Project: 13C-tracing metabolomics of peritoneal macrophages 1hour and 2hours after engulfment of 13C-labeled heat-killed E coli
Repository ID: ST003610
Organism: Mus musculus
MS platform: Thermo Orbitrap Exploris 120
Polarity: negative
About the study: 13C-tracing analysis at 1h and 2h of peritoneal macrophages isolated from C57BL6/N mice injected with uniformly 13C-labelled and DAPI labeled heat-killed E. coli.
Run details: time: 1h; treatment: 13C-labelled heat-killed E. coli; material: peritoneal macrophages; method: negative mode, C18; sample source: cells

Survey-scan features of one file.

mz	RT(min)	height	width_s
814.560	2.91	1.3e5	9
539.326	2.91	1.2e5	7
758.527	2.91	1.1e5	2
411.170	2.91	9.9e4	4
824.444	2.91	9.8e4	5
267.233	2.91	1.6e5	6
750.544	2.91	1.5e5	3
778.576	2.91	1.5e5	2
298.156	2.91	1.4e5	15
351.231	2.91	1.3e5	17
168.989	2.91	1.1e5	6
147.019	2.91	9.9e4	3
430.216	2.91	8.4e4	4
413.231	2.91	8.0e4	2
121.016	2.92	1.2e5	13
721.502	2.92	4.8e5	3
377.299	2.92	3.2e5	12
365.240	2.92	1.6e5	3
701.513	2.92	8.8e4	4
840.566	2.92	7.0e4	2
518.262	2.92	6.3e4	1
822.439	2.93	5.5e5	12
160.038	2.93	1.6e5	24
331.264	2.93	1.4e5	2
467.232	2.93	1.2e5	2
327.180	2.93	1.1e5	3
547.422	2.93	1.0e5	5
699.980	2.93	9.1e4	3
120.032	2.93	4.5e5	59
483.328	2.93	2.6e5	7
199.007	2.93	1.1e5	6
816.576	2.93	1.0e5	6
366.284	2.93	9.7e4	3
546.240	2.93	9.6e4	5
83.058	2.93	9.2e4	3
504.211	2.93	8.5e4	2
393.313	2.93	6.6e4	3
127.341	2.94	1.4e5	3
782.469	2.94	1.1e5	6
770.571	2.94	1.1e5	6
119.933	2.94	6.8e4	2
775.548	2.94	6.5e4	2
375.287	2.94	1.7e5	2
429.245	2.94	1.2e5	6
565.245	2.94	1.1e5	3
185.075	2.94	1.1e5	4
330.292	2.94	8.8e4	4
521.387	2.94	8.4e4	3
469.283	2.94	8.1e4	3
519.258	2.94	8.0e4	1
780.569	2.95	1.1e5	8
518.953	2.95	1.0e5	2
125.900	2.95	1.6e5	6
539.390	2.96	1.1e5	12
160.937	2.96	2.9e5	5
489.265	2.96	9.8e4	5
547.235	2.96	1.0e5	10
443.268	2.96	9.2e4	6
686.470	2.96	9.0e4	3
268.059	2.96	6.9e4	2
194.906	2.97	2.5e5	10
157.863	2.97	1.8e5	12
411.234	2.97	1.4e5	2
816.532	2.97	1.1e5	3
673.481	2.97	8.4e4	4
473.270	2.97	6.9e4	2
367.250	2.97	1.6e5	4
738.540	2.97	1.1e5	10
367.216	2.97	8.6e4	2
92.928	2.98	6.0e5	19
91.317	2.98	3.0e5	2
509.330	2.98	1.5e5	9
772.529	2.98	1.5e5	18
758.526	2.98	1.4e5	4
467.232	2.98	1.2e5	3
91.816	2.98	1.2e5	1
423.145	2.98	9.2e4	2
173.046	2.98	7.6e4	3
394.300	2.98	2.2e5	3
127.341	2.98	1.5e5	3
353.200	2.98	1.1e5	2
650.305	2.98	9.1e4	8
840.532	2.98	7.4e4	2
509.337	2.99	3.9e5	36
99.926	2.99	3.8e5	25
367.246	2.99	3.4e5	13
389.294	2.99	2.4e5	7
281.129	2.99	9.5e4	5
345.174	2.99	9.4e4	7
255.088	2.99	7.6e4	3
248.973	2.99	1.9e5	16
439.301	2.99	1.3e5	8
291.066	2.99	1.1e5	4
147.019	2.99	1.1e5	5
816.575	2.99	9.2e4	2
451.292	2.99	8.1e4	2
178.913	2.99	8.0e4	3
110.976	3.00	1.9e5	4
127.341	3.00	1.4e5	2
778.576	3.00	1.3e5	6
